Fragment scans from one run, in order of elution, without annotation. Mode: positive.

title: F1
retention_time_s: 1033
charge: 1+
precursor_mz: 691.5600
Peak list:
184.0733 100.00
185.0770 27.64
186.0776 12.16

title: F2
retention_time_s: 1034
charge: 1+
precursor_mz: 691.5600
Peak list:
184.0579 100.00
185.0705 31.30
186.0936 12.56
673.6179 13.90

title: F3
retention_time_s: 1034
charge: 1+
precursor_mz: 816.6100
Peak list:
184.1531 4.03
633.6724 10.96
757.6334 58.20
758.5980 100.00
798.9567 7.15
799.7027 5.73

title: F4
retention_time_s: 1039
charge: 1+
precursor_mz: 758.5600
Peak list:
184.0600 100.00
185.0636 27.42
186.1310 13.57

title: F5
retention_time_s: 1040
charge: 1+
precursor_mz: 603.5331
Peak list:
133.1042 2.48
135.0161 2.47
147.0804 2.36
149.0753 4.93
151.1661 2.38
161.0692 5.36
163.1257 5.91
175.0956 5.50
177.1424 3.72
235.2093 2.49
245.2280 7.29
249.2077 4.99
263.1998 32.47
265.2554 3.04
267.2335 14.87
301.2902 2.92
319.2110 37.33
335.2579 2.11
341.2739 3.67
529.5776 11.92
547.5016 3.74
603.5244 100.00

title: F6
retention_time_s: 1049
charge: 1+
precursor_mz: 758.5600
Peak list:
184.0626 100.00
185.1441 30.49
186.0779 10.33

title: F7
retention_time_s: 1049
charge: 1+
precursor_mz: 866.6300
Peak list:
525.4099 4.03
605.5726 4.95
627.5748 11.98
629.7997 5.38
645.4674 4.57
723.6696 8.36
781.1449 5.22
781.8195 17.57
795.5981 23.55
804.4900 4.97
807.4792 27.61
808.6017 100.00
828.5864 43.63
829.6759 8.44
837.2827 5.63
848.7141 17.55

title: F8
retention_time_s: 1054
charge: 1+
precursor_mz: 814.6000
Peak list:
627.5820 12.47
628.5735 18.36
629.5711 100.00
756.6281 44.53

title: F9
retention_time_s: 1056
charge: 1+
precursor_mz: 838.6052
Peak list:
653.5284 100.00
778.4945 27.66
779.3951 4.76
780.5698 50.05

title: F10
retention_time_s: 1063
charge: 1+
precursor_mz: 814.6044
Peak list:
627.5967 5.97
628.5807 7.73
629.5923 46.58
673.5588 10.02
756.5875 100.00

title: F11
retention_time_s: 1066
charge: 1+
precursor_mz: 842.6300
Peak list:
600.3387 6.09
771.9593 4.58
783.8956 19.86
784.6473 100.00
804.6378 98.00
805.6996 34.77
806.7599 7.17
824.9819 4.73

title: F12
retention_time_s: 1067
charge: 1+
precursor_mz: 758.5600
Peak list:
184.0759 100.00
185.0961 28.08
186.0901 11.05

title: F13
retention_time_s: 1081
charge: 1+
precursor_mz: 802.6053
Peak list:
138.1697 4.80
146.9819 43.12
184.0733 100.00
185.0770 9.17
228.8662 4.50
370.2018 6.22
381.2819 4.58
383.1052 6.14
430.7101 4.13
444.2178 16.93
445.2233 14.05
464.4543 4.73
502.3377 6.24
597.4897 8.27
618.5131 10.88
619.4658 62.11
619.5305 70.21
683.4509 13.84
703.2446 4.82
720.4559 21.24
743.5331 15.80

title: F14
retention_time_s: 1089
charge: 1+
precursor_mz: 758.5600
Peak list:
183.9945 100.00
184.9922 27.78
185.9809 11.98

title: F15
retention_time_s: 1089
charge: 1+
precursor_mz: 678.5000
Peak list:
95.0853 4.06
184.0732 9.58
210.1930 4.01
535.4712 11.55
536.4752 13.81
537.4780 100.00

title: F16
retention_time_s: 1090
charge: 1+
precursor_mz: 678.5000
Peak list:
535.5065 10.73
536.6763 19.20
537.4906 100.00

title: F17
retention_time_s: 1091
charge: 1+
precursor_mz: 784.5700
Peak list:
184.0067 100.00
184.9870 21.41
186.0043 4.99

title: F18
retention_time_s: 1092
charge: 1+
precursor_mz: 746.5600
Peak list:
184.0529 100.00
185.0419 21.72
186.1554 9.36
362.2103 22.77
385.2812 7.21
622.5170 52.98
728.5829 5.23

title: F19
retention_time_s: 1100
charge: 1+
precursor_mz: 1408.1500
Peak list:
703.5614 95.07
704.5729 100.00
705.5623 20.83
717.5986 4.32
886.6117 60.16
887.6166 88.87
888.6313 20.18

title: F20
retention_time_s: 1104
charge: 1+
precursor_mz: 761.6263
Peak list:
184.1480 91.75
185.1660 19.62
223.1077 15.08
422.3169 4.04
478.5222 7.98
502.2776 7.94
526.5262 8.68
548.4233 5.27
600.7302 6.19
620.6240 18.96
621.8829 40.89
637.5639 8.28
641.7092 9.72
685.9463 9.33
702.6176 7.40
703.6443 75.39
719.5363 19.20
726.7345 5.30
743.7142 100.00

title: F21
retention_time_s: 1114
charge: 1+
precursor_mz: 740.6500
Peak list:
184.0117 100.00
185.0161 27.91
186.0056 8.79
599.5925 4.47
710.7825 5.67
722.6080 13.68

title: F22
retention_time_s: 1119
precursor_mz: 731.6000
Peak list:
184.0732 100.00
185.0769 24.62
186.0777 11.74

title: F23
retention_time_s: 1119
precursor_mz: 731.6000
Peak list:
184.0304 100.00
185.0022 25.02
186.1300 12.52
682.2623 16.64
713.6059 16.44

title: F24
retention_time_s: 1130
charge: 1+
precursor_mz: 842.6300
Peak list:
783.9066 19.40
784.6544 100.00
804.7249 14.45

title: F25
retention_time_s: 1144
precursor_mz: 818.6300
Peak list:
184.1741 8.30
759.7164 18.64
760.6417 100.00
780.7586 10.02

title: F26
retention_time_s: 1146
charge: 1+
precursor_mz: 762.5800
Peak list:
184.0732 100.00
185.0769 42.31
186.0777 43.31
187.0812 10.28

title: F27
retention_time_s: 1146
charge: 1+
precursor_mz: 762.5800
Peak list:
184.0799 100.00
185.1236 50.63
186.0781 50.73
187.1216 15.60

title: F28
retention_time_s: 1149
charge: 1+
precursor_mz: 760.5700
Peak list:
184.0033 100.00
185.0219 26.86
186.0095 10.17

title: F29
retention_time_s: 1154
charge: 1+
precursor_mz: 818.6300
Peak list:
184.0496 100.00
532.3897 4.12
635.5792 4.43
759.6250 32.08
760.6198 66.21
780.6289 13.35

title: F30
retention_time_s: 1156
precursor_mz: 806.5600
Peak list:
146.9818 55.81
184.0733 17.10
601.5188 29.59
623.5009 100.00
747.4939 46.90
806.5677 25.20

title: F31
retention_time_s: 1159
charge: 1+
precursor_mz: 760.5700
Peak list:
184.0288 100.00
185.0343 29.32
186.0461 10.93

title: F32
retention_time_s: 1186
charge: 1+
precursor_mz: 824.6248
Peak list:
544.3598 59.28
570.6298 10.57
765.5863 33.89
766.5978 100.00
792.6459 33.79

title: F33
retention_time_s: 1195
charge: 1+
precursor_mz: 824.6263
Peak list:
184.0787 100.00
185.0727 34.45
186.0053 6.59
544.3848 30.03
641.6345 6.42
688.6123 4.17
764.6640 7.34
765.6250 47.71
766.6051 53.71
792.8068 9.34

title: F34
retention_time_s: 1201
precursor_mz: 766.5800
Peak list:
184.0389 46.56
526.3090 5.40
625.5272 100.00
706.5107 29.05
707.5159 17.87

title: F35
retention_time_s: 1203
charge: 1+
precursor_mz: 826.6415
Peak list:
184.0724 13.73
462.4771 4.72
559.7000 5.80
641.9061 9.18
643.7019 4.40
648.7545 4.43
661.9261 4.94
766.7153 4.04
767.6896 74.02
768.6333 100.00
794.5933 9.33
796.7520 4.21
808.7114 11.76

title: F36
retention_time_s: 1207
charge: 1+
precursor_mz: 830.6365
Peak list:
104.1066 4.30
146.9819 16.89
184.0731 45.97
185.0759 4.53
445.2729 6.00
646.5520 14.16
647.4227 5.12
647.5595 100.00
771.5550 25.90
830.6367 4.87

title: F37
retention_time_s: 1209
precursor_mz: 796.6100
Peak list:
184.0733 100.00
185.0593 16.25
736.5610 10.75

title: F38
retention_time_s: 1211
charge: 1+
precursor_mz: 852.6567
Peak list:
792.5676 4.97
794.1232 24.44
794.7964 100.00

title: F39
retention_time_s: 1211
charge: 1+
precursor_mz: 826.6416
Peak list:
184.1527 10.61
467.1646 4.43
520.2767 11.33
561.5711 4.65
641.4408 5.94
643.5060 18.29
686.6520 4.68
697.7706 7.48
767.5770 100.00
768.6682 80.08
794.7343 7.98
797.1089 5.91
808.3525 4.33

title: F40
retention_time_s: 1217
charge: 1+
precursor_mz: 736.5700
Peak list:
184.0233 100.00
185.0475 29.03
186.0366 12.14

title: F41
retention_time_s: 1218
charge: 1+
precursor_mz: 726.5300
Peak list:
361.2665 18.69
362.2654 30.83
363.2906 18.97
364.2553 79.93
365.2352 100.00
366.2447 48.46
390.2499 6.09
707.5377 6.42
708.5327 26.32

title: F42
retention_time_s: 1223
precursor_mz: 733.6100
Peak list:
184.0733 100.00
185.0770 25.42
186.0777 11.98

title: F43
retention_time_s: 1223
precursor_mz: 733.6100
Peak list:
184.0902 100.00
185.0920 35.28
186.0914 12.25
715.6755 14.56

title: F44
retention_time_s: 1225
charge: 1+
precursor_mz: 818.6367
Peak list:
184.1063 13.48
759.9296 15.55
760.6561 100.00

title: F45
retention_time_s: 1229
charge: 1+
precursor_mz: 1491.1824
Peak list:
731.5935 51.12
760.6025 69.92
774.6207 7.64
943.6279 100.00

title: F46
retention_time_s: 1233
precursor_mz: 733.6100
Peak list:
184.0733 100.00
185.0771 25.22
186.0776 10.88

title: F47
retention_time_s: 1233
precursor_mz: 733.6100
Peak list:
184.0103 100.00
185.0360 28.83
186.0413 11.68
715.5798 19.35

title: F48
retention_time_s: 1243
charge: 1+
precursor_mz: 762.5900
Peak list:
184.0143 100.00
185.0078 30.03
185.9924 10.14
378.2308 7.28

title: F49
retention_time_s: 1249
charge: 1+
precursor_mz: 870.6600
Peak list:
811.7753 14.43
812.7081 100.00
832.7034 13.51

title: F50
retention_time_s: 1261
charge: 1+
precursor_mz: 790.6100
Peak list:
124.9996 4.07
184.0732 100.00
185.0769 43.85
186.0777 41.87
187.0812 8.49

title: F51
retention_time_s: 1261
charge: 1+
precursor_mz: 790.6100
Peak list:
184.0643 100.00
185.1183 46.46
186.0858 45.90
187.0924 9.09

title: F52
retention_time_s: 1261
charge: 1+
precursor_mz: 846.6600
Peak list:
184.0347 28.49
787.6238 19.91
788.6110 100.00
808.6216 21.55
809.6827 9.02

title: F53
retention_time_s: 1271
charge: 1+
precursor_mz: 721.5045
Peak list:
184.1169 100.00
185.0873 10.41
280.2819 34.62
575.6757 4.37
597.1408 16.06
623.5839 4.14
663.4524 10.79
679.9109 6.68
704.4934 28.22

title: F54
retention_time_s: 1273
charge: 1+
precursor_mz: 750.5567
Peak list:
146.9817 10.02
184.0733 52.05
185.0771 9.09
495.2666 59.03
551.3291 100.00
607.3919 71.24
626.5222 4.69
663.4552 18.12

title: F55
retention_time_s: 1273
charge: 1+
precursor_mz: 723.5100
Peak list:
582.5258 4.32
598.5472 15.41
599.5620 27.05
607.4700 4.49
608.3904 8.45
663.4596 38.38
664.4266 100.00

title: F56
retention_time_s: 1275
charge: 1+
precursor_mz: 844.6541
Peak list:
184.0175 29.74
502.2305 4.26
659.6210 25.46
703.7344 4.53
784.6290 4.85
785.5554 100.00
786.5959 83.25

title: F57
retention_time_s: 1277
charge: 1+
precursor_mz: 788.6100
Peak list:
184.0068 100.00
184.9838 20.79
185.9899 4.65

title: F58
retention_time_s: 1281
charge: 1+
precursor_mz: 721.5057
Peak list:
184.0732 100.00
185.0770 29.17
186.0776 17.94

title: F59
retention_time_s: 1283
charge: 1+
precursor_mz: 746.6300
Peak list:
184.0534 100.00
185.0846 15.83
604.6000 6.21
605.6143 44.63
728.6735 11.42

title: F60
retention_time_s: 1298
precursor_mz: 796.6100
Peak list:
184.0585 100.00
185.0558 17.75
526.3509 4.40
527.3474 9.00
736.6508 11.76
737.5687 16.15

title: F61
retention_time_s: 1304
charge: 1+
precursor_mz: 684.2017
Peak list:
147.0656 5.92
149.0449 32.79
167.0556 5.62
207.0323 6.12
221.0845 47.27
223.0637 7.56
225.0430 36.04
239.0951 18.87
266.9991 5.73
281.0511 17.16
285.0098 22.16
299.0616 17.09
341.0180 98.88
355.0700 77.44
359.0284 100.00
400.9849 16.74
418.9954 6.43
429.0890 40.84
475.0042 8.83

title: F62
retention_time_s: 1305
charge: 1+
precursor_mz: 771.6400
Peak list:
184.0502 65.38
629.7994 11.00
630.5930 100.00
753.6575 6.22

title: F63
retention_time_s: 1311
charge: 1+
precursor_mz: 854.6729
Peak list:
520.3801 7.74
527.3002 5.71
543.4664 4.39
550.9513 6.90
713.5829 4.60
753.6636 5.16
769.6913 16.26
772.5414 9.95
791.6198 5.56
794.5502 16.20
795.4971 17.65
796.6743 100.00
797.6555 5.46
818.7871 9.58
836.6699 9.00
854.6741 23.58

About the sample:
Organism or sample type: Homo sapiens
Acquired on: LTQ Velos ETD
Study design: Plasma lipidomics (LC-MS/MS) of people in a rare undiagnosed disease network, their relatives and a reference population without known metabolic disease. The design supports comparing patient and family samples against reference individuals, with blanks and NIST plasma QCs monitoring data quality.
Sample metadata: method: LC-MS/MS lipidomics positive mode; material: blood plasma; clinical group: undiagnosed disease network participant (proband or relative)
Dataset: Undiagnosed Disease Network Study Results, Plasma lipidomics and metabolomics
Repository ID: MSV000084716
